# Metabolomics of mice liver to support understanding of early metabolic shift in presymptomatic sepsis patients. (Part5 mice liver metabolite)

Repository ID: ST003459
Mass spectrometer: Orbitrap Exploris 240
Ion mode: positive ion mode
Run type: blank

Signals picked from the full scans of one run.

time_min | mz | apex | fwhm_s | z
1.00 | 223.943 | 7.6e4 | 4 | -
1.00 | 78.013 | 7.5e4 | 3 | -
1.00 | 138.034 | 7.1e4 | 3 | -
1.00 | 459.869 | 5.5e4 | 3 | -
1.00 | 251.938 | 5.5e4 | 3 | -
1.00 | 265.930 | 5.5e4 | 3 | -
1.00 | 167.013 | 3.9e4 | 3 | -
1.00 | 183.985 | 3.6e4 | 4 | -
1.00 | 175.096 | 2.1e4 | 74 | -
1.01 | 148.977 | 2.0e5 | 57 | -
1.01 | 130.965 | 1.6e5 | 4 | -
1.01 | 102.970 | 1.4e5 | 4 | -
1.01 | 116.986 | 8.3e4 | 4 | -
1.01 | 225.944 | 3.9e4 | 3 | -
1.01 | 227.939 | 2.1e4 | 4 | -
1.02 | 119.959 | 4.2e5 | 4 | -
1.02 | 138.967 | 2.8e5 | 3 | -
1.02 | 137.970 | 2.8e5 | 4 | -
1.02 | 76.967 | 2.1e5 | 3 | -
1.02 | 266.887 | 1.9e5 | 4 | -
1.02 | 248.901 | 1.6e5 | 4 | -
1.02 | 121.954 | 1.6e5 | 4 | -
1.02 | 136.986 | 1.5e5 | 4 | -
1.02 | 139.965 | 1.1e5 | 4 | -
1.02 | 75.969 | 1.1e5 | 4 | -
1.02 | 265.889 | 8.3e4 | 4 | -
1.02 | 267.871 | 8.1e4 | 3 | -
1.02 | 92.962 | 7.6e4 | 3 | -
1.02 | 284.897 | 6.6e4 | 3 | -
1.02 | 93.980 | 6.5e4 | 4 | -
1.02 | 92.996 | 6.3e4 | 4 | -
1.02 | 138.981 | 5.3e4 | 4 | -
1.02 | 230.890 | 5.0e4 | 4 | -
1.02 | 266.873 | 4.7e4 | 4 | -
1.02 | 77.965 | 4.3e4 | 4 | -
1.02 | 283.900 | 3.7e4 | 4 | -
1.02 | 91.964 | 3.6e4 | 3 | -
1.02 | 166.988 | 3.0e4 | 51 | -
1.02 | 94.991 | 2.8e4 | 4 | -
1.02 | 119.086 | 2.6e4 | 77 | -
1.02 | 95.975 | 2.5e4 | 2 | -
1.02 | 279.920 | 1.9e4 | 7 | -
1.02 | 74.961 | 1.8e4 | 3 | -
1.03 | 465.825 | 2.2e4 | 3 | -
1.03 | 267.885 | 2.0e4 | 42 | -
1.06 | 258.251 | 3.0e4 | 72 | -
1.08 | 115.037 | 3.6e5 | 4 | -
1.08 | 90.977 | 3.3e5 | 2 | -
1.08 | 189.073 | 3.2e5 | 4 | -
1.08 | 236.072 | 1.8e5 | 4 | -
1.08 | 236.907 | 1.4e5 | 2 | -
1.08 | 168.919 | 7.2e4 | 3 | -
1.08 | 140.068 | 6.4e4 | 3 | -
1.08 | 255.157 | 4.6e4 | 3 | -
1.08 | 173.078 | 4.5e4 | 5 | -
1.08 | 83.022 | 3.5e4 | 3 | -
1.08 | 129.052 | 3.2e4 | 4 | -
1.08 | 203.053 | 3.1e4 | 3 | -
1.08 | 306.894 | 2.4e4 | 3 | -
1.08 | 217.107 | 2.1e4 | 9 | -
1.08 | 156.064 | 2.0e4 | 5 | -
1.11 | 314.850 | 6.8e4 | 5 | -
1.11 | 107.974 | 5.4e4 | 22 | -
1.11 | 176.000 | 2.5e4 | 25 | -
1.12 | 90.948 | 7.8e4 | 46 | -
1.12 | 329.943 | 4.6e4 | 2 | -
1.12 | 133.974 | 2.8e4 | 53 | -
1.13 | 144.997 | 4.9e4 | 14 | -
1.13 | 212.939 | 2.0e4 | 3 | -
1.15 | 252.144 | 4.6e4 | 24 | -
1.15 | 172.008 | 2.6e4 | 8 | -
1.16 | 96.982 | 8.6e4 | 16 | -
1.16 | 144.014 | 2.9e4 | 11 | -
1.17 | 431.818 | 5.0e4 | 7 | -
1.17 | 336.803 | 4.3e4 | 16 | -
1.17 | 422.804 | 3.4e4 | 15 | -
1.17 | 398.805 | 2.9e4 | 13 | -
1.18 | 462.825 | 2.7e5 | 14 | 1
1.18 | 99.964 | 2.4e4 | 15 | -
1.18 | 466.819 | 2.1e4 | 12 | -
1.20 | 87.968 | 5.6e4 | 57 | -
1.20 | 461.830 | 3.9e4 | 13 | -
1.20 | 389.808 | 3.1e4 | 13 | -
1.20 | 399.804 | 1.9e4 | 13 | -
1.21 | 279.884 | 1.9e4 | 14 | -
1.22 | 135.081 | 1.8e5 | 3 | -
1.22 | 107.086 | 7.0e4 | 4 | -
1.22 | 158.977 | 2.1e4 | 14 | -
1.22 | 90.964 | 2.0e4 | 56 | -
1.23 | 330.337 | 3.6e4 | 70 | -
1.25 | 217.884 | 2.2e4 | 16 | -
1.25 | 129.998 | 1.9e4 | 13 | -
1.26 | 505.830 | 4.1e4 | 13 | 1
1.27 | 177.972 | 3.2e4 | 42 | -
1.27 | 401.802 | 2.0e4 | 13 | -
1.27 | 131.975 | 1.9e4 | 51 | -
1.28 | 481.725 | 3.3e4 | 14 | -
1.28 | 104.107 | 2.7e4 | 26 | -
1.28 | 117.946 | 2.2e4 | 22 | -
1.28 | 265.875 | 2.0e4 | 15 | -
1.30 | 460.830 | 7.0e4 | 13 | -
1.30 | 482.836 | 5.7e4 | 14 | -
1.30 | 481.818 | 5.1e4 | 13 | -
1.30 | 132.102 | 3.8e4 | 80 | -
1.30 | 280.905 | 3.4e4 | 17 | -
1.30 | 160.097 | 3.1e4 | 4 | -
1.30 | 280.890 | 1.9e4 | 15 | -
1.30 | 118.962 | 1.8e4 | 62 | -
1.31 | 81.954 | 7.1e4 | 16 | -
1.31 | 464.722 | 4.3e4 | 14 | -
1.31 | 439.785 | 2.4e4 | 17 | -
1.31 | 478.839 | 2.2e4 | 13 | -
1.32 | 467.801 | 5.8e4 | 13 | -
1.32 | 470.811 | 4.8e4 | 13 | -
1.32 | 363.790 | 4.8e4 | 15 | -
1.32 | 164.128 | 4.1e4 | 4 | -
1.32 | 180.967 | 3.5e4 | 15 | -
1.32 | 488.822 | 2.5e4 | 12 | -
1.32 | 271.897 | 2.5e4 | 14 | -
1.32 | 479.853 | 2.2e4 | 13 | -
1.33 | 246.862 | 4.5e4 | 16 | -
1.33 | 98.980 | 4.4e4 | 15 | -
1.33 | 167.091 | 4.2e4 | 16 | -
1.33 | 445.798 | 3.7e4 | 13 | -
1.33 | 111.055 | 2.5e4 | 73 | -
1.33 | 485.830 | 2.3e4 | 13 | -
1.33 | 178.956 | 2.2e4 | 16 | -
1.33 | 465.807 | 1.9e4 | 14 | -
1.33 | 471.795 | 1.8e4 | 10 | -
1.34 | 136.953 | 7.4e4 | 20 | -
1.34 | 181.951 | 4.8e4 | 15 | -
1.34 | 262.877 | 4.2e4 | 16 | -
1.34 | 116.962 | 3.9e4 | 62 | -
1.34 | 294.884 | 3.7e4 | 16 | -
1.34 | 126.055 | 3.7e4 | 79 | -
1.34 | 235.894 | 2.3e4 | 15 | -
1.38 | 118.943 | 2.1e5 | 29 | -
1.38 | 115.037 | 1.8e5 | 4 | -
1.38 | 193.151 | 1.0e5 | 4 | -
1.39 | 73.969 | 3.8e5 | 20 | -
1.39 | 66.116 | 2.5e5 | 2 | -
1.39 | 68.130 | 2.2e5 | 3 | -
1.39 | 313.310 | 2.2e5 | 326 | -
1.39 | 68.129 | 1.4e5 | 3 | -
1.39 | 66.115 | 1.3e5 | 3 | -
1.39 | 158.962 | 1.2e5 | 5 | -
1.39 | 159.946 | 8.6e4 | 7 | -
1.39 | 418.811 | 8.2e4 | 69 | -
1.39 | 74.953 | 6.5e4 | 16 | -
1.40 | 85.028 | 2.5e5 | 3 | -
1.40 | 281.899 | 1.1e5 | 174 | -
1.40 | 381.800 | 1.0e5 | 5 | -
1.41 | 257.247 | 1.7e5 | 292 | -
1.41 | 252.897 | 1.1e5 | 29 | -
1.42 | 330.337 | 4.7e4 | 190 | -
1.45 | 141.102 | 1.8e4 | 6 | -
1.46 | 162.076 | 2.0e4 | 173 | -
1.47 | 252.144 | 9.1e4 | 4 | -
1.47 | 117.946 | 2.0e4 | 29 | -
1.48 | 346.009 | 2.2e4 | 21 | -
1.50 | 178.107 | 4.2e4 | 3 | -
1.50 | 280.905 | 3.6e4 | 15 | -
1.52 | 104.107 | 3.3e4 | 10 | -
1.52 | 70.048 | 2.5e4 | 11 | -
1.53 | 136.953 | 7.7e4 | 16 | -
1.53 | 81.954 | 7.3e4 | 154 | -
1.53 | 98.980 | 3.6e4 | 153 | -
1.53 | 178.956 | 2.3e4 | 17 | -
1.55 | 252.144 | 3.4e5 | 2 | -
1.55 | 176.972 | 2.9e5 | 229 | -
1.55 | 163.940 | 2.6e5 | 4 | -
1.55 | 177.956 | 2.4e5 | 32 | -
1.55 | 134.961 | 2.3e5 | 25 | -
1.55 | 484.828 | 2.1e5 | 6 | 1
1.55 | 480.836 | 1.9e5 | 4 | 1
1.55 | 79.956 | 1.7e5 | 156 | -
1.55 | 463.808 | 1.7e5 | 4 | -
1.55 | 470.811 | 1.7e5 | 4 | 1
1.55 | 460.830 | 1.3e5 | 4 | -
1.55 | 400.800 | 1.2e5 | 101 | -
1.55 | 72.961 | 1.2e5 | 4 | -
1.55 | 112.050 | 9.9e4 | 3 | -
1.55 | 146.937 | 9.7e4 | 24 | -
1.55 | 488.822 | 9.5e4 | 4 | -
1.55 | 485.811 | 9.4e4 | 4 | -
1.55 | 481.818 | 9.4e4 | 4 | -
1.55 | 322.879 | 8.4e4 | 50 | -
1.55 | 181.951 | 8.2e4 | 9 | -
1.55 | 461.830 | 8.1e4 | 4 | -
1.55 | 72.937 | 8.1e4 | 226 | -
1.55 | 363.790 | 7.9e4 | 154 | -
1.55 | 164.948 | 7.9e4 | 29 | -
1.55 | 309.870 | 7.5e4 | 3 | -
1.55 | 175.988 | 7.1e4 | 25 | -
1.55 | 180.967 | 7.0e4 | 4 | -
1.55 | 505.830 | 6.4e4 | 10 | -
1.55 | 445.798 | 6.2e4 | 4 | -
1.55 | 471.796 | 5.3e4 | 4 | -
1.55 | 478.840 | 4.8e4 | 4 | -
1.55 | 281.876 | 4.7e4 | 25 | -
1.55 | 160.961 | 4.6e4 | 4 | -
1.55 | 466.819 | 4.6e4 | 4 | -
1.55 | 389.808 | 4.4e4 | 7 | -
1.55 | 294.884 | 4.2e4 | 18 | -
1.55 | 271.897 | 4.1e4 | 10 | -
1.55 | 465.807 | 4.0e4 | 5 | -
1.55 | 487.838 | 3.8e4 | 4 | -
1.55 | 177.972 | 3.7e4 | 26 | -
1.55 | 276.873 | 3.7e4 | 5 | -
1.55 | 145.930 | 3.6e4 | 4 | -
1.55 | 152.972 | 3.6e4 | 9 | -
1.55 | 135.945 | 3.4e4 | 4 | -
1.55 | 483.816 | 3.4e4 | 4 | -
1.55 | 272.881 | 3.0e4 | 10 | -
1.55 | 280.890 | 2.9e4 | 19 | -
1.55 | 398.805 | 2.8e4 | 79 | -
1.55 | 119.070 | 2.4e4 | 8 | -
1.55 | 583.745 | 2.4e4 | 14 | -
1.55 | 399.804 | 2.1e4 | 56 | -
1.55 | 71.049 | 2.1e4 | 16 | -
1.55 | 130.965 | 2.1e4 | 25 | -
1.55 | 388.825 | 2.1e4 | 6 | -
1.55 | 274.858 | 2.1e4 | 10 | -
1.55 | 566.718 | 2.0e4 | 21 | -
1.55 | 420.809 | 2.0e4 | 139 | -
1.55 | 275.889 | 2.0e4 | 30 | -
1.56 | 172.992 | 1.8e5 | 25 | -
1.56 | 90.971 | 1.3e5 | 151 | -
1.56 | 467.801 | 9.8e4 | 7 | -
1.56 | 279.884 | 5.7e4 | 3 | -
1.56 | 94.065 | 5.1e4 | 4 | -
1.56 | 154.982 | 4.0e4 | 26 | -
1.56 | 144.997 | 3.7e4 | 23 | -
1.56 | 408.787 | 3.1e4 | 5 | -
1.56 | 426.798 | 3.1e4 | 5 | -
1.56 | 425.813 | 2.5e4 | 5 | -
1.56 | 104.951 | 2.4e4 | 28 | -
1.56 | 521.720 | 2.2e4 | 15 | -
1.56 | 127.039 | 2.0e4 | 125 | -
1.56 | 509.720 | 2.0e4 | 36 | -
1.56 | 184.074 | 1.8e4 | 91 | -
1.56 | 449.791 | 1.8e4 | 4 | -
1.56 | 293.899 | 1.8e4 | 15 | -
1.56 | 517.778 | 1.8e4 | 63 | -
1.57 | 75.055 | 2.0e4 | 38 | -
1.64 | 103.050 | 4.8e4 | 34 | -
1.64 | 171.996 | 2.0e4 | 22 | -
1.66 | 150.112 | 3.5e4 | 5 | -
1.68 | 354.769 | 1.8e4 | 18 | -
1.69 | 114.091 | 2.3e5 | 18 | -
1.73 | 166.050 | 2.2e4 | 132 | -
1.77 | 174.112 | 3.6e4 | 3 | -
1.77 | 192.123 | 2.7e4 | 5 | -
1.79 | 73.969 | 2.6e5 | 11 | -
1.80 | 256.263 | 2.2e4 | 64 | -
1.85 | 192.972 | 2.4e4 | 72 | -
1.85 | 430.823 | 2.2e4 | 25 | -
1.85 | 401.802 | 1.9e4 | 92 | -
1.87 | 114.091 | 2.3e5 | 133 | -
1.87 | 254.139 | 3.6e4 | 12 | -
1.88 | 73.969 | 2.4e5 | 6 | -
1.88 | 173.961 | 5.7e4 | 36 | -
1.88 | 350.326 | 1.9e4 | 124 | -
1.89 | 149.961 | 5.1e4 | 30 | -
1.89 | 88.968 | 4.1e4 | 19 | -
1.89 | 163.977 | 3.8e4 | 32 | -
1.89 | 103.979 | 2.7e4 | 33 | -
1.89 | 178.123 | 2.2e4 | 13 | -
1.89 | 101.096 | 1.9e4 | 73 | -
1.89 | 127.050 | 1.9e4 | 210 | -
1.90 | 132.958 | 2.9e5 | 51 | -
1.90 | 431.818 | 1.1e5 | 38 | 1
1.90 | 159.013 | 1.1e5 | 40 | -
1.90 | 131.070 | 5.0e4 | 25 | -
1.90 | 75.044 | 4.2e4 | 16 | -
1.90 | 429.823 | 3.7e4 | 18 | -
1.90 | 225.126 | 3.4e4 | 9 | -
1.90 | 258.901 | 2.8e4 | 49 | -
1.90 | 93.055 | 2.8e4 | 13 | -
1.90 | 184.118 | 2.1e4 | 13 | -
1.91 | 167.091 | 3.0e5 | 19 | 1
1.91 | 102.972 | 2.8e4 | 20 | -
1.91 | 260.878 | 2.3e4 | 41 | -
1.91 | 131.961 | 2.3e4 | 33 | -
1.91 | 265.253 | 2.1e4 | 160 | -
1.91 | 173.029 | 2.0e4 | 33 | -
1.92 | 149.081 | 4.4e4 | 15 | -
1.94 | 322.916 | 3.7e4 | 56 | -
1.94 | 277.881 | 2.0e4 | 30 | -
1.94 | 142.086 | 1.8e4 | 34 | -
1.95 | 150.969 | 1.8e5 | 58 | -
1.95 | 190.988 | 1.8e4 | 79 | -
1.96 | 119.070 | 2.8e4 | 16 | -
1.97 | 189.073 | 1.4e5 | 16 | -
2.00 | 146.118 | 1.2e5 | 19 | -
2.06 | 684.203 | 2.2e4 | 28 | -
2.09 | 582.658 | 2.5e4 | 123 | -
2.10 | 104.963 | 8.7e4 | 60 | -
2.19 | 134.081 | 4.1e5 | 4 | 1
2.19 | 106.086 | 1.7e5 | 4 | -
2.20 | 204.089 | 2.3e4 | 243 | -
2.25 | 185.185 | 4.1e4 | 5 | -
2.28 | 99.964 | 2.1e4 | 153 | -
2.31 | 203.223 | 7.4e4 | 178 | -
2.32 | 96.982 | 7.4e4 | 155 | -
2.35 | 328.321 | 2.0e4 | 244 | -
2.46 | 152.107 | 3.7e4 | 40 | -
2.54 | 115.963 | 1.2e5 | 301 | -
2.57 | 263.876 | 1.8e4 | 194 | -
2.60 | 97.966 | 4.6e4 | 123 | -
2.61 | 104.071 | 1.3e5 | 5 | -
2.86 | 88.112 | 2.5e4 | 7 | -
2.90 | 265.875 | 2.3e4 | 193 | -
2.92 | 192.159 | 3.3e4 | 4 | -
3.02 | 73.969 | 2.6e5 | 74 | -
3.04 | 90.964 | 2.3e4 | 148 | -
3.04 | 117.946 | 2.2e4 | 130 | -
3.11 | 134.985 | 1.8e4 | 166 | -
3.12 | 116.962 | 4.0e4 | 185 | -
3.21 | 131.975 | 2.2e4 | 136 | -
3.21 | 366.798 | 1.9e4 | 77 | -
3.24 | 336.803 | 5.7e4 | 148 | -
3.33 | 464.722 | 6.2e4 | 148 | -
3.39 | 266.912 | 2.3e4 | 229 | -
3.47 | 264.891 | 1.8e4 | 185 | -
3.48 | 306.895 | 2.7e4 | 125 | -
3.53 | 87.968 | 5.8e4 | 174 | -
3.53 | 261.894 | 4.4e4 | 156 | -
3.53 | 152.057 | 4.3e4 | 5 | -
3.53 | 118.959 | 4.2e4 | 278 | -
3.53 | 462.727 | 2.0e4 | 35 | -
3.54 | 246.862 | 5.9e4 | 238 | -
3.55 | 138.981 | 2.3e4 | 196 | -
3.59 | 235.894 | 2.5e4 | 136 | -
3.60 | 107.974 | 5.9e4 | 119 | -
3.61 | 258.251 | 3.3e4 | 207 | -
3.61 | 467.746 | 2.1e4 | 121 | -
3.61 | 349.811 | 2.0e4 | 157 | -
3.65 | 282.883 | 1.4e5 | 240 | -
3.65 | 280.905 | 3.4e4 | 107 | -
3.65 | 420.788 | 1.9e4 | 153 | -
3.66 | 481.725 | 4.0e4 | 158 | -
3.66 | 178.956 | 2.0e4 | 128 | -
3.69 | 318.792 | 7.5e4 | 235 | -
3.69 | 275.889 | 2.1e4 | 131 | -
3.75 | 316.797 | 1.8e4 | 142 | -
3.77 | 264.873 | 3.4e5 | 246 | -
3.77 | 263.889 | 2.9e5 | 258 | -
3.77 | 90.948 | 8.7e4 | 132 | -
3.77 | 265.889 | 5.5e4 | 244 | -
3.77 | 139.965 | 3.6e4 | 242 | -
3.77 | 266.873 | 3.2e4 | 200 | -
3.77 | 217.884 | 2.4e4 | 122 | -
3.77 | 176.000 | 2.3e4 | 123 | -
3.77 | 152.972 | 1.9e4 | 112 | -
3.79 | 283.900 | 2.9e4 | 239 | -
3.82 | 133.974 | 2.9e4 | 169 | -
3.83 | 148.097 | 7.4e4 | 205 | -
3.84 | 314.314 | 4.7e4 | 221 | -
3.88 | 284.884 | 1.9e4 | 153 | -
3.92 | 471.795 | 1.9e4 | 109 | -
3.93 | 262.877 | 4.7e4 | 156 | -
3.93 | 93.980 | 2.4e4 | 171 | -
3.94 | 136.953 | 8.9e4 | 121 | -
3.95 | 181.951 | 3.7e4 | 125 | -
3.99 | 95.153 | 1.6e5 | 2 | -
4.00 | 132.066 | 4.1e4 | 7 | -
4.02 | 73.969 | 3.0e5 | 47 | -
4.02 | 359.041 | 6.7e4 | 5 | -
4.02 | 360.025 | 6.5e4 | 6 | -
4.02 | 382.239 | 5.9e4 | 4 | -
4.02 | 287.087 | 5.5e4 | 6 | -
4.02 | 259.092 | 3.3e4 | 5 | -
4.02 | 240.094 | 3.0e4 | 4 | -
4.02 | 260.100 | 2.4e4 | 4 | -
4.02 | 405.022 | 2.4e4 | 5 | -
4.03 | 242.089 | 4.2e5 | 6 | 1
4.03 | 477.391 | 9.2e4 | 3 | 1
4.03 | 164.147 | 6.2e4 | 4 | -
4.03 | 487.945 | 5.4e4 | 5 | -
4.03 | 383.247 | 5.2e4 | 4 | -
4.03 | 337.241 | 5.2e4 | 4 | -
4.03 | 283.093 | 3.6e4 | 4 | -
4.03 | 159.946 | 3.6e4 | 122 | -
4.03 | 483.171 | 2.8e4 | 4 | -
4.03 | 458.942 | 2.7e4 | 6 | -
4.03 | 264.071 | 2.5e4 | 4 | -
4.03 | 578.323 | 2.5e4 | 3 | -
4.03 | 273.108 | 2.5e4 | 5 | -
4.03 | 604.872 | 2.2e4 | 4 | 1
4.03 | 447.266 | 1.9e4 | 3 | -
4.04 | 241.083 | 7.1e4 | 6 | -
4.05 | 134.961 | 9.2e4 | 113 | -
4.05 | 221.113 | 3.2e4 | 7 | -
4.06 | 140.152 | 1.8e5 | 5 | -
4.06 | 94.147 | 1.0e5 | 4 | -
4.06 | 139.146 | 2.1e4 | 4 | -
4.11 | 252.144 | 8.8e4 | 19 | -
4.14 | 98.980 | 2.7e4 | 41 | -
4.15 | 81.954 | 4.6e4 | 50 | -
